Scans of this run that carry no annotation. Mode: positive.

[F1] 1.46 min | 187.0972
# mz|INTENSITY (%)
67.0571|2.0
81.0727|2.1
89.0381|12.8
91.0553|2.1
101.0415|2.0
116.0507|46.3
123.0789|2.6
143.0714|1.8
144.0455|95.8
162.0559|100.0

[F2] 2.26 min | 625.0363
# mz|INTENSITY (%)
331.9553|1.5
351.9610|1.1
393.9708|2.4
413.9773|1.6
415.9727|1.7
455.9883|2.3
475.9944|2.8
477.9897|4.6
540.0063|12.0
541.0090|1.6
558.0168|3.8
622.0286|100.0
623.0317|18.3

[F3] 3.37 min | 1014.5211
# mz|INTENSITY (%)
478.2567|4.3
483.2967|7.6
493.2779|6.4
494.2805|3.9
496.2572|5.4
504.2435|14.5
505.2493|5.0
511.2925|11.6
579.2842|4.0
696.3635|13.1
697.3708|4.4
757.3773|11.9
758.3856|5.9
814.4032|41.9
815.4161|12.2
819.4124|4.7
907.4572|4.5
925.4603|5.9
926.4878|4.8
996.5098|9.4
997.5016|7.3
1014.5208|100.0

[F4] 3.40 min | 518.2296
# mz|INTENSITY (%)
70.0659|9.6
148.0446|8.9
153.0694|9.7
175.0553|12.0
176.0390|22.8
177.0541|6.3
208.0745|12.1
209.0545|6.3
226.0840|9.9
229.1554|100.0
230.1614|20.7
245.0618|13.1
262.0820|11.7
267.1295|6.7
271.1125|11.1
272.0701|14.0
279.1168|6.3
290.0795|12.8
309.1462|51.0
310.1424|12.6
342.1078|6.6
501.2069|6.3

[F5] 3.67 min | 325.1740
# mz|INTENSITY (%)
83.0853|2.3
91.0545|1.5
96.0819|1.5
107.0879|2.1
109.1026|1.9
111.0814|1.9
123.0824|4.2
124.0763|7.6
126.0921|4.3
136.0768|43.6
137.0804|1.9
137.0945|1.8
138.0912|2.0
164.0712|100.0
164.1082|1.9
165.0753|8.3
182.0827|10.2
226.0925|1.7
236.1310|1.6
265.1084|2.9
307.1571|2.8
323.1509|4.1

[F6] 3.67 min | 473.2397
# mz|INTENSITY (%)
114.1042|10.8
116.0703|5.5
121.0669|10.7
123.0428|12.1
126.0922|7.2
145.0286|17.3
177.0549|100.0
178.0593|11.1
181.0604|5.9
201.0594|6.4
211.0975|6.8
213.0590|8.7
229.0646|8.3
248.1318|6.5
268.1188|6.0
283.1239|5.9
295.1139|7.8
317.1764|7.8
343.1233|11.1
456.2082|7.2
470.2306|6.0
473.2404|68.0

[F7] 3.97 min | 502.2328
# mz|INTENSITY (%)
70.0658|7.4
87.0572|9.2
159.0574|17.3
197.0795|5.6
209.0812|10.3
229.0635|6.9
229.1554|100.0
230.1578|21.7
255.1172|6.8
256.0750|13.7
267.1373|7.7
274.0869|7.0
281.1395|5.4
299.1118|5.2
309.1446|33.2
310.1487|7.3
326.1160|8.6
327.1240|5.2
329.1504|6.6
457.2045|5.3
485.1974|10.3
486.2038|5.2

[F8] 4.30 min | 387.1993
# mz|INTENSITY (%)
83.0868|8.4
109.0664|4.8
123.0442|10.9
123.0803|4.6
126.0933|8.2
155.0841|5.4
165.0997|5.5
180.1048|5.0
183.0625|13.3
191.0706|4.6
197.0765|6.2
206.1209|4.9
209.0799|5.0
218.1210|12.5
228.1014|7.9
255.1194|21.2
260.1489|21.5
261.1622|100.0
262.1624|17.1
342.2097|5.6
385.2278|6.3
387.1983|10.9

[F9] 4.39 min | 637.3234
# mz|INTENSITY (%)
193.0853|4.6
197.0788|6.2
255.1190|5.3
271.1407|4.1
277.1081|4.4
309.1689|5.2
323.1465|5.4
325.1627|7.1
329.1543|10.3
333.0608|10.2
343.1659|50.5
344.1737|100.0
345.1790|23.8
346.1808|4.0
365.1542|5.9
367.1385|5.2
468.2484|4.1
469.2574|20.0
470.2669|10.1
512.2358|15.3
513.2426|5.9
637.3200|42.9

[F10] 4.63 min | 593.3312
# mz|INTENSITY (%)
123.0419|4.8
147.0452|17.0
180.1041|3.7
209.0776|3.6
251.1261|2.6
287.0515|6.3
301.1534|2.7
303.1730|3.9
311.1462|2.9
323.1466|2.8
325.1572|3.0
343.1657|77.0
344.1733|100.0
345.1787|31.2
346.1823|5.1
466.2320|5.9
467.2405|3.0
468.2500|35.9
469.2553|24.8
470.2617|11.6
591.3184|13.0
593.3328|57.7

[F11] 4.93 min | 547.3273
# mz|INTENSITY (%)
123.0431|27.8
137.0581|12.4
195.1011|13.5
197.0797|21.9
209.0790|15.7
225.1414|12.9
237.1136|14.2
255.1219|13.3
271.1190|10.9
271.1472|12.4
272.1531|33.4
273.1590|9.4
283.1185|11.4
297.1618|20.4
298.1678|100.0
299.1719|29.3
420.2278|22.7
422.2437|54.9
423.2473|23.9
545.2587|13.4
545.3116|15.9
547.3274|54.0

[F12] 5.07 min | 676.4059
# mz|INTENSITY (%)
113.0610|12.8
115.0740|8.7
123.0422|20.5
123.0808|12.4
137.0591|19.8
139.0087|10.0
177.0936|11.1
181.0854|25.2
195.1010|19.3
197.0806|12.5
209.0780|19.9
223.0965|14.4
255.1215|12.7
262.1098|16.6
283.1160|11.9
295.1151|11.1
325.1606|9.1
341.1590|18.6
369.1892|15.4
417.2144|10.7
551.3198|17.0
676.4080|100.0

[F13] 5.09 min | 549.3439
# mz|INTENSITY (%)
123.0430|3.8
123.0823|2.2
136.1134|2.8
137.0581|2.4
166.0880|3.1
180.1041|2.2
197.0767|2.6
237.1151|2.2
257.1642|2.5
299.1771|16.8
300.1837|27.1
301.1917|82.2
302.1951|14.8
418.2222|2.1
424.2597|95.9
425.2650|32.8
426.2752|78.5
427.2791|18.9
428.2806|4.7
547.2774|2.4
547.3618|2.2
549.3440|100.0

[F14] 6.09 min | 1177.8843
# mz|INTENSITY (%)
181.1251|1.1
229.1960|1.2
243.2103|2.2
267.1257|1.0
321.2584|2.4
339.2686|6.1
340.2732|1.5
357.2800|100.0
358.2831|21.3
359.2864|4.4
375.2897|24.5
376.2932|5.2
622.0410|1.1

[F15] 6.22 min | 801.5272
# mz|INTENSITY (%)
355.2664|1.2
373.2737|2.6
391.2851|2.3
409.2509|1.7
409.7512|1.0
411.2513|100.0
412.2547|26.1
413.2667|53.6
414.2702|13.9
415.2729|1.9
604.3883|1.0

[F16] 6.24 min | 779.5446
# mz|INTENSITY (%)
145.1024|4.6
245.1550|3.0
309.2590|50.9
310.2625|13.0
319.2433|4.3
325.2535|28.0
326.2579|7.8
327.2696|4.5
337.2534|21.1
338.2568|4.9
353.2485|11.1
354.2520|3.3
355.2640|86.3
356.2682|19.8
371.2596|66.6
372.2622|17.1
373.2746|100.0
374.2779|24.8
375.2803|3.9
389.2690|9.9
391.2857|39.4
392.2874|8.7

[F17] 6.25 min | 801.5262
# mz|INTENSITY (%)
123.0417|1.1
137.0572|1.3
197.0788|1.4
209.0776|1.2
223.0938|1.2
309.2588|1.2
355.2636|1.9
356.2663|1.3
373.2744|4.8
374.2802|1.2
391.2846|4.3
409.2523|1.5
411.1718|1.6
411.2023|2.3
411.2517|92.3
412.2547|25.0
413.1796|2.2
413.2670|100.0
414.2708|24.3
415.1930|2.5
415.2724|3.5
431.2821|1.6

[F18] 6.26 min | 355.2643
# mz|INTENSITY (%)
95.0856|15.6
105.0691|16.0
107.0863|30.5
121.1027|19.8
123.0806|18.2
131.0862|19.3
145.1026|100.0
147.1177|28.9
149.1329|41.1
157.1038|23.4
159.1169|22.2
161.1341|22.0
171.1183|20.1
173.1341|18.5
199.1483|33.9
201.1638|17.7
213.1644|19.7
227.1801|38.5
309.2589|78.7
310.2621|18.3
337.2528|22.2
355.2627|74.9

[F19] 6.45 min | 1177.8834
# mz|INTENSITY (%)
339.2698|5.5
340.2729|1.4
357.2798|100.0
358.2832|26.8
359.2863|3.5
375.2903|20.6
376.2936|5.8
393.3006|2.7
767.5812|3.8
768.5849|1.9
785.5922|19.6
786.5950|10.9
787.5997|3.0

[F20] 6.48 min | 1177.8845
# mz|INTENSITY (%)
339.2694|7.2
340.2728|1.8
357.2801|100.0
358.2833|31.8
359.2866|3.9
375.2902|20.8
376.2940|5.6
393.3005|2.4
767.5811|3.4
768.5851|1.7
785.5921|15.8
786.5955|8.8
787.5988|2.3

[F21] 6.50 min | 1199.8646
# mz|INTENSITY (%)
357.2798|1.2
413.2670|20.2
414.2707|6.2
415.2827|100.0
416.2866|25.3
417.2893|3.6
433.2935|7.0
434.2973|1.7
807.5740|16.0
808.5762|8.0
809.5797|2.2

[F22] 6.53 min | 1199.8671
# mz|INTENSITY (%)
413.2673|13.5
414.2729|3.6
415.2830|100.0
416.2867|25.9
417.2901|3.8
433.2934|6.4
434.2972|1.9
807.5727|15.0
808.5741|6.8
809.5749|2.8

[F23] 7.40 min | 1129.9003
# mz|INTENSITY (%)
135.1180|1.8
149.1338|2.8
163.1493|2.6
169.1237|2.6
177.1650|2.6
191.1804|2.1
195.1392|3.0
209.1550|2.5
223.1703|2.4
237.1862|1.8
245.2275|2.4
249.1864|2.9
263.2019|2.9
277.2176|1.7
323.2748|4.9
341.2852|14.3
342.2884|3.8
359.2958|100.0
360.2990|26.7
361.3023|3.2
699.5720|1.9
735.5916|1.6

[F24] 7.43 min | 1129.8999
# mz|INTENSITY (%)
135.1180|1.8
149.1334|3.0
163.1494|2.7
169.1234|2.5
177.1647|2.6
191.1807|2.0
195.1391|3.5
205.1959|1.5
209.1546|2.5
223.1701|2.6
237.1860|2.0
245.2274|2.6
249.1856|2.8
263.2020|2.9
277.2169|1.8
323.2749|5.1
341.2851|13.8
342.2884|3.7
359.2956|100.0
360.2986|26.6
361.3026|3.1
699.5714|1.7

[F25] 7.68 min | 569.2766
# mz|INTENSITY (%)
123.0443|13.8
123.0827|9.7
137.0586|9.0
139.0759|8.6
165.0902|8.5
179.1059|10.8
181.0852|18.3
193.0822|13.0
197.0813|7.9
209.0780|13.5
237.1105|11.2
265.1060|11.1
267.1222|10.9
283.1180|11.8
307.1500|9.2
309.1331|13.2
323.1468|11.8
509.2548|15.4
537.2499|100.0
538.2538|46.4
539.2611|11.2
569.2741|16.4

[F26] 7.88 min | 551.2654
# mz|INTENSITY (%)
123.0423|4.1
181.0839|2.7
197.0765|1.8
251.1286|2.6
279.1221|2.0
295.1183|2.5
423.2571|2.5
436.2218|1.7
449.2331|2.0
450.2375|2.3
451.2479|5.7
463.2112|2.3
495.2762|10.1
496.2808|4.7
507.2408|1.8
508.2459|3.6
522.2593|1.9
523.2707|36.1
524.2740|12.3
525.2795|3.4
536.2413|4.1
551.2657|100.0

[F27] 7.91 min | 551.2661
# mz|INTENSITY (%)
123.0434|2.2
123.0807|1.2
423.2559|3.6
424.2576|1.1
435.2162|2.7
436.2256|2.2
449.2340|2.5
451.2520|5.6
452.2521|2.0
463.2136|2.2
477.2278|1.4
495.2755|11.8
496.2780|3.6
508.2492|4.4
509.2510|1.2
522.2645|1.9
523.2711|39.1
524.2732|13.8
525.2769|3.0
536.2430|5.5
537.2454|2.1
551.2653|100.0

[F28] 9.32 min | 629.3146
# mz|INTENSITY (%)
123.0429|55.4
123.0809|42.5
137.0578|60.1
181.0842|38.0
183.0646|23.8
193.0856|23.8
195.0998|28.6
197.0800|50.2
209.0801|30.5
223.0965|23.8
251.1250|28.8
253.1061|21.6
255.1223|38.0
267.1223|28.3
311.1469|38.5
313.1630|28.1
323.1454|29.6
325.1606|29.7
329.1570|100.0
341.1605|36.7
369.1888|21.6
629.3184|23.6

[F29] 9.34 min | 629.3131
# mz|INTENSITY (%)
123.0436|93.0
123.0819|31.0
137.0591|59.7
181.0853|57.8
183.0628|26.7
193.0844|32.8
195.0988|33.7
197.0799|54.3
209.0800|65.6
237.1116|37.9
251.1255|27.5
253.1049|30.7
255.1223|100.0
267.1212|29.1
307.1514|29.2
311.1465|49.1
313.1638|44.4
323.1451|38.1
325.1641|30.1
329.1595|93.3
341.1578|37.3
627.3334|28.2

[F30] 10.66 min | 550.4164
# mz|INTENSITY (%)
95.0870|51.5
97.0664|62.6
99.0456|45.1
107.0866|52.8
109.1018|56.4
113.0618|46.2
119.0871|100.0
121.1027|80.7
123.0441|82.2
123.0814|80.0
124.0882|65.8
131.0865|52.3
133.1025|59.3
135.1183|43.8
137.0965|50.8
143.0867|48.8
145.1027|63.7
157.1018|60.0
159.1165|61.0
169.0983|46.8
173.1338|94.1
187.1490|46.1

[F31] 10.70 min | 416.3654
# mz|INTENSITY (%)
95.0869|1.6
97.0658|1.7
107.0500|1.9
122.0739|3.3
123.0812|6.1
135.0807|2.7
137.0602|2.4
149.0969|1.6
150.0684|26.4
151.0762|100.0
152.0820|13.6
153.0842|1.5
163.1134|1.6
164.0839|3.9
165.0907|1.4
173.0974|1.4
177.0916|7.0
191.1077|21.3
192.1126|2.8
205.1229|2.8
209.0795|1.5
416.3660|24.4

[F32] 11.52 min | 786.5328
# mz|INTENSITY (%)
122.0974|2.9
123.0431|3.2
123.0817|3.9
124.0879|100.0
125.0900|6.9
137.0573|3.5
209.0799|2.9
329.1552|2.9
385.1850|3.1
387.1967|2.9
439.2001|3.9
495.2670|26.5
496.2682|11.0
551.3292|43.6
552.3346|14.6
553.3332|3.5
607.3898|42.6
608.3934|22.7
609.3958|2.9
663.4525|30.5
664.4553|21.8
665.4550|4.6

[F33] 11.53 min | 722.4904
# mz|INTENSITY (%)
97.0662|2.0
113.0607|1.8
123.0811|1.7
181.0837|2.2
237.1094|1.9
383.1417|3.7
439.2030|16.5
440.2078|3.7
495.2674|80.1
496.2715|25.0
497.2722|5.4
551.3289|100.0
552.3337|33.1
553.3354|6.0
607.3906|81.7
608.3937|35.7
609.3984|6.7
663.4521|56.9
664.4578|25.2
665.4617|5.1
685.4377|13.9
686.4366|3.8

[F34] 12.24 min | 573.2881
# mz|INTENSITY (%)
121.0612|14.0
123.0424|56.9
137.0584|23.9
179.0684|21.6
181.0852|52.9
183.0651|24.0
193.0861|17.2
195.0993|34.8
197.0802|36.8
209.0789|16.9
211.0942|14.3
235.1301|21.7
237.1099|22.1
251.1272|16.0
253.1068|18.0
255.1213|47.2
313.1646|28.3
329.1579|100.0
571.3061|18.8
571.4479|14.2
571.5076|17.9
573.2852|17.3

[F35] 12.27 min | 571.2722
# mz|INTENSITY (%)
123.0423|100.0
137.0589|33.9
177.0883|19.3
181.0842|49.2
193.0831|23.0
195.1004|24.3
197.0792|58.3
209.0789|55.3
211.0942|20.2
223.0954|27.1
237.1100|33.9
251.1265|26.3
255.1196|47.1
265.1058|22.8
267.1207|30.4
295.1512|28.8
309.1677|21.7
311.1454|24.3
313.1638|38.5
325.1624|20.8
329.1574|79.5
569.2995|29.2

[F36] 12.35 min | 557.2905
# mz|INTENSITY (%)
121.0634|24.7
123.0427|100.0
137.0583|37.1
177.0892|29.0
181.0849|73.9
195.1003|48.6
197.0810|43.2
209.0798|49.7
223.0948|32.4
235.1335|22.1
237.1093|52.1
251.1264|21.6
255.1212|67.8
267.1208|28.6
295.1128|22.5
295.1518|31.6
297.1332|22.1
311.1461|23.3
313.1632|44.5
329.1549|36.6
555.2789|25.0
557.2953|24.0

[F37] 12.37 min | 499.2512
# mz|INTENSITY (%)
123.0422|100.0
137.0587|43.1
139.0735|24.4
177.0880|29.2
179.0678|23.6
181.0850|81.2
183.0622|30.7
195.0991|39.4
197.0795|31.9
209.0783|36.2
223.0952|25.0
235.1312|57.9
237.1094|32.3
251.1248|34.3
253.1084|34.8
255.1226|60.2
267.1217|24.8
295.1554|38.0
309.1703|27.9
351.1796|22.8
497.2722|27.3
499.2500|37.4

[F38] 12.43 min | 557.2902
# mz|INTENSITY (%)
123.0421|86.2
137.0582|50.4
179.0690|30.7
181.0846|100.0
183.0643|58.7
193.0843|31.8
195.1011|60.0
197.0796|69.4
209.0790|57.8
223.0948|47.4
237.1107|72.9
251.1261|28.7
253.1079|37.0
255.1223|76.5
267.1227|35.5
283.1154|32.4
295.1191|28.3
295.1529|48.1
311.1466|41.3
313.1617|31.6
329.1588|39.7
557.2906|35.7

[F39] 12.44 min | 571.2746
# mz|INTENSITY (%)
123.0428|82.8
137.0575|45.8
181.0850|54.2
183.0626|45.3
193.0856|34.3
195.1013|30.9
197.0794|70.2
209.0796|65.9
221.1151|30.8
223.0958|46.3
235.1311|30.6
237.1109|49.8
253.1065|37.5
255.1241|38.9
267.1219|34.3
281.1388|29.5
295.1517|34.0
313.1631|46.0
325.1629|36.0
329.1583|100.0
341.1611|29.0
569.2943|28.8

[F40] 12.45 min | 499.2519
# mz|INTENSITY (%)
121.0636|30.0
123.0423|100.0
137.0586|29.9
177.0908|37.5
179.0693|33.9
179.1057|24.2
181.0846|73.9
183.0633|30.5
195.0993|30.4
197.0803|40.9
209.0802|46.6
223.0955|26.3
235.1325|20.4
237.1118|49.3
253.1074|27.0
255.1210|49.5
293.1364|21.3
293.1734|25.1
295.1519|43.5
309.1669|20.1
497.2727|33.9
499.2540|23.1

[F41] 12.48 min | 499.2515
# mz|INTENSITY (%)
123.0427|100.0
137.0590|37.7
177.0895|37.4
179.0676|34.6
179.1052|34.6
181.0847|74.9
183.0642|25.0
193.0829|28.1
195.1005|47.4
197.0801|47.7
209.0811|44.7
221.1169|30.5
223.0954|36.1
235.1317|35.7
237.1120|58.2
253.1053|25.9
255.1212|85.8
267.1185|28.3
295.1538|42.9
369.1866|32.7
497.2370|30.1
499.2500|30.2

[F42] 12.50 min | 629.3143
# mz|INTENSITY (%)
123.0426|52.6
137.0587|27.3
179.0683|18.3
181.0842|46.2
183.0642|28.3
193.0848|21.6
195.0992|31.0
197.0793|37.4
209.0795|34.1
221.1174|22.2
223.0947|20.0
237.1116|22.6
255.1207|50.3
295.1510|21.6
311.1485|26.4
313.1609|26.9
323.1483|30.3
325.1624|19.5
329.1585|100.0
341.1583|32.5
369.1893|18.6
627.3333|20.4

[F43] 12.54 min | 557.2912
# mz|INTENSITY (%)
123.0425|100.0
137.0584|24.0
181.0847|61.0
183.0641|24.3
193.0840|19.7
195.1008|33.8
197.0801|36.1
209.0808|39.3
223.0938|21.1
235.1336|25.9
237.1106|40.6
255.1203|40.8
267.1254|23.0
283.1158|22.6
293.1712|21.0
295.1524|36.3
309.1694|20.2
311.1452|22.7
313.1636|37.5
329.1579|26.9
555.2751|28.7
557.2969|33.7

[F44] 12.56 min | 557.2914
# mz|INTENSITY (%)
123.0436|91.3
137.0572|38.4
177.0891|32.4
179.0677|49.7
181.0846|100.0
183.0632|30.4
195.1000|75.7
197.0789|58.6
209.0792|57.7
211.0947|40.5
235.1317|27.6
237.1116|65.7
253.1057|30.5
255.1205|76.1
267.1215|29.7
269.1353|34.4
295.1524|27.8
309.1302|29.1
311.1474|32.0
313.1622|43.9
329.1583|40.0
557.2913|37.1

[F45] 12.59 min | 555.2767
# mz|INTENSITY (%)
123.0423|100.0
137.0569|27.9
163.0735|23.6
179.0705|26.4
179.1050|31.7
181.0840|72.6
193.0846|25.0
195.0999|46.0
197.0789|36.6
209.0800|40.2
221.1158|26.7
223.0954|33.5
237.1115|67.8
251.1219|24.3
253.1046|27.4
255.1217|32.6
267.1216|26.7
293.1377|26.6
295.1522|57.1
297.1309|22.5
311.1480|28.9
313.1614|26.8

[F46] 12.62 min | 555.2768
# mz|INTENSITY (%)
123.0426|100.0
137.0583|35.1
179.0681|34.9
181.0842|62.4
183.0635|35.2
193.0852|30.9
195.0996|37.6
197.0798|47.5
209.0785|47.2
211.0955|34.7
223.0959|44.2
235.1316|35.8
237.1101|50.9
251.1251|49.2
253.1420|31.1
255.1230|47.3
267.1199|39.2
309.1337|31.2
309.1681|36.0
311.1490|34.5
313.1635|44.4
555.2833|32.6

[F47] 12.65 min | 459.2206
# mz|INTENSITY (%)
123.0427|80.0
137.0578|29.8
138.0656|17.2
177.0894|17.2
181.0850|60.9
183.0646|51.5
193.0859|23.5
195.1006|36.6
197.0781|44.2
209.0799|24.3
221.1155|21.1
223.0973|19.7
237.1132|28.1
253.1067|18.4
253.1423|17.0
255.1212|100.0
256.1262|21.8
269.1374|44.7
325.1628|27.4
329.1582|23.5
457.3251|20.7
459.2244|22.2

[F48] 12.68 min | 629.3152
# mz|INTENSITY (%)
123.0426|48.4
137.0579|28.2
181.0839|28.3
183.0644|29.8
195.1004|26.1
197.0797|40.1
209.0800|35.7
211.0951|17.2
223.0931|20.0
237.1104|25.3
251.1264|16.5
253.1040|16.8
255.1206|39.1
267.1208|15.6
295.1516|18.7
309.1324|19.3
311.1495|16.9
313.1643|35.8
323.1490|35.9
325.1640|26.4
329.1583|100.0
341.1586|32.7

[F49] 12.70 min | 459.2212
# mz|INTENSITY (%)
123.0428|98.5
123.0799|18.3
137.0582|42.2
138.0646|18.6
165.0518|22.4
181.0858|33.6
183.0642|47.2
193.0852|17.2
197.0799|47.9
209.0809|18.1
237.1100|24.0
237.1465|17.2
251.0897|18.1
251.1284|22.8
253.1047|18.7
253.1398|17.4
255.1213|100.0
267.1219|17.0
269.1361|49.1
325.1655|18.8
329.1602|27.9
457.3340|17.6

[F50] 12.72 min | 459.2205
# mz|INTENSITY (%)
121.0621|23.3
123.0424|85.4
123.0825|14.5
137.0578|30.1
138.0660|16.8
179.0700|18.9
181.0840|41.7
183.0642|53.4
193.0866|17.2
195.1022|18.1
197.0791|39.3
223.0943|14.6
237.1138|15.3
239.0903|22.5
253.1064|16.2
255.1220|100.0
267.1233|17.1
269.1382|30.3
295.1496|13.7
329.1562|24.2
457.2402|15.7
457.3281|15.7

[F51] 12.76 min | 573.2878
# mz|INTENSITY (%)
123.0429|97.2
137.0583|63.8
179.0687|28.8
181.0841|59.0
183.0626|32.2
193.0857|19.9
195.0991|40.2
197.0790|76.4
209.0791|53.0
211.0941|22.6
223.0954|29.5
237.1119|39.9
251.1259|27.0
253.1073|30.1
253.1407|20.1
255.1208|78.3
267.1225|27.3
269.1359|21.3
313.1635|54.3
325.1647|20.6
329.1571|100.0
571.4689|21.5

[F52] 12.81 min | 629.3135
# mz|INTENSITY (%)
123.0424|60.5
137.0586|32.9
181.0838|40.3
183.0635|18.3
193.0859|16.4
195.1001|21.3
197.0793|39.6
209.0802|37.1
237.1131|27.5
251.1256|25.0
253.1071|18.4
255.1215|36.9
281.1362|15.4
295.1505|17.2
311.1476|18.5
313.1647|32.3
323.1468|28.4
325.1624|25.6
329.1577|100.0
341.1615|20.7
387.1978|15.5
627.3289|15.3

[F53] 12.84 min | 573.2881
# mz|INTENSITY (%)
123.0429|87.7
137.0585|39.0
181.0836|67.9
183.0634|31.1
195.1007|50.9
197.0795|43.5
209.0792|37.3
211.0969|21.8
235.1301|23.3
237.1093|40.9
251.1251|34.6
253.1033|26.8
253.1395|19.3
255.1212|61.6
267.1240|30.5
269.1378|28.7
295.1523|31.5
311.1461|25.5
313.1624|49.1
329.1590|100.0
571.3105|20.0
573.2915|36.6

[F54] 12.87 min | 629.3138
# mz|INTENSITY (%)
123.0429|40.8
137.0580|35.1
181.0845|44.9
183.0636|23.0
193.0852|19.1
195.0999|31.7
197.0795|39.9
209.0785|30.7
211.0960|15.2
223.0939|17.9
237.1108|30.8
251.1265|15.7
253.1088|18.0
255.1224|42.9
295.1540|16.4
311.1451|26.9
313.1632|41.3
323.1448|31.6
325.1622|27.1
327.1452|14.5
329.1574|100.0
341.1570|27.7

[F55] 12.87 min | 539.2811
# mz|INTENSITY (%)
123.0428|100.0
137.0604|33.4
165.0548|27.3
177.0910|25.9
179.1029|27.2
181.0847|67.0
193.0860|38.3
197.0792|29.2
209.0786|40.1
223.0945|39.0
235.1316|42.3
237.1105|69.9
251.1281|25.8
255.1223|36.7
267.1204|32.8
279.1222|28.2
293.1361|30.0
295.1174|40.6
295.1516|39.1
307.1521|28.9
537.2637|54.3
539.2838|40.9

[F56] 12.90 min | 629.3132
# mz|INTENSITY (%)
123.0424|59.1
137.0592|33.5
179.0698|16.4
181.0837|38.2
183.0648|18.7
193.0849|18.4
195.1008|23.0
197.0787|29.4
209.0789|42.3
211.0950|21.4
223.0937|20.4
237.1110|29.4
255.1220|54.6
267.1216|21.6
311.1472|25.9
313.1631|43.7
323.1456|20.2
325.1628|25.6
327.1423|16.6
329.1577|100.0
341.1582|19.1
387.1983|19.4

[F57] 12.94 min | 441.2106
# mz|INTENSITY (%)
123.0427|100.0
137.0581|29.7
177.0894|35.8
179.0697|32.6
179.1051|20.5
181.0839|54.6
183.0649|40.4
193.0842|28.9
195.1003|29.2
197.0799|35.2
209.0793|51.1
223.0940|21.3
235.1313|30.3
237.1105|43.1
237.1463|21.1
251.1262|41.7
253.1070|25.0
255.1205|55.2
267.1221|22.0
295.1539|20.5
311.1481|25.2
439.2291|22.5

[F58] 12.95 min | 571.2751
# mz|INTENSITY (%)
121.0636|29.8
123.0417|97.2
137.0588|56.6
181.0850|78.6
183.0628|46.3
193.0855|36.3
195.1004|57.6
197.0799|56.1
209.0793|58.7
211.0959|31.4
237.1107|34.3
251.1261|31.6
253.1055|48.4
253.1423|32.4
255.1213|57.6
267.1218|37.1
295.1526|46.0
313.1637|48.7
325.1600|36.5
329.1585|100.0
569.2945|37.3
571.2797|30.3

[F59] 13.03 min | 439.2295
# mz|INTENSITY (%)
121.0628|27.8
123.0430|93.7
137.0578|58.7
177.0889|29.5
179.0688|31.5
179.1046|30.9
181.0829|76.6
193.0842|62.9
195.0992|36.8
209.0806|100.0
211.0965|27.3
223.0955|46.3
237.1100|62.1
251.1239|47.3
253.1056|26.6
255.1221|27.2
267.1216|60.5
277.1415|36.7
311.1483|43.7
437.2064|26.7
437.2422|31.1
439.2267|69.3

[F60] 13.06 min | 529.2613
# mz|INTENSITY (%)
123.0427|100.0
137.0593|50.9
181.0844|76.2
183.0624|34.6
195.0999|42.9
197.0793|77.5
207.1006|31.3
209.0794|79.5
211.0930|33.1
223.0950|42.4
237.1113|31.6
239.1262|33.2
253.1051|28.7
255.1208|57.2
267.1222|57.8
271.1167|37.4
279.1203|36.2
281.1356|33.2
283.1148|37.5
311.1445|30.5
325.1648|34.6
527.2819|30.7

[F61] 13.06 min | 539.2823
# mz|INTENSITY (%)
123.0425|100.0
177.0903|25.0
179.0685|32.7
179.1058|22.2
181.0834|65.4
193.0858|46.5
195.1002|43.7
197.0802|25.8
207.0997|23.3
209.0789|41.0
221.1161|27.1
223.0948|35.9
235.1321|26.6
237.1112|44.9
251.1258|26.0
267.1208|28.8
293.1371|26.2
295.1202|31.8
295.1527|35.7
351.1740|22.0
537.2943|26.6
539.2832|32.5

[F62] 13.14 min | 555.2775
# mz|INTENSITY (%)
123.0428|100.0
137.0581|34.1
179.0682|27.6
181.0840|65.7
193.0846|30.9
195.0996|31.9
197.0789|36.8
209.0804|41.9
223.0955|41.3
235.1314|33.1
237.1115|69.5
249.1107|30.8
253.1058|28.9
253.1410|28.3
255.1227|38.9
267.1236|28.0
295.1520|42.3
309.1692|25.2
311.1445|30.0
323.1485|23.5
553.3015|33.6
555.2845|26.7

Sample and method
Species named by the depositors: Homo sapiens
Mass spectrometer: maXis
Preparation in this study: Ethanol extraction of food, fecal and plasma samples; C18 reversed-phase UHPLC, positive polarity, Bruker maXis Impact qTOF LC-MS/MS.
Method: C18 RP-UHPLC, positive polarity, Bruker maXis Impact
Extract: ethanol
Title: CIAO C18-LC-MS/MS Positive Polarity
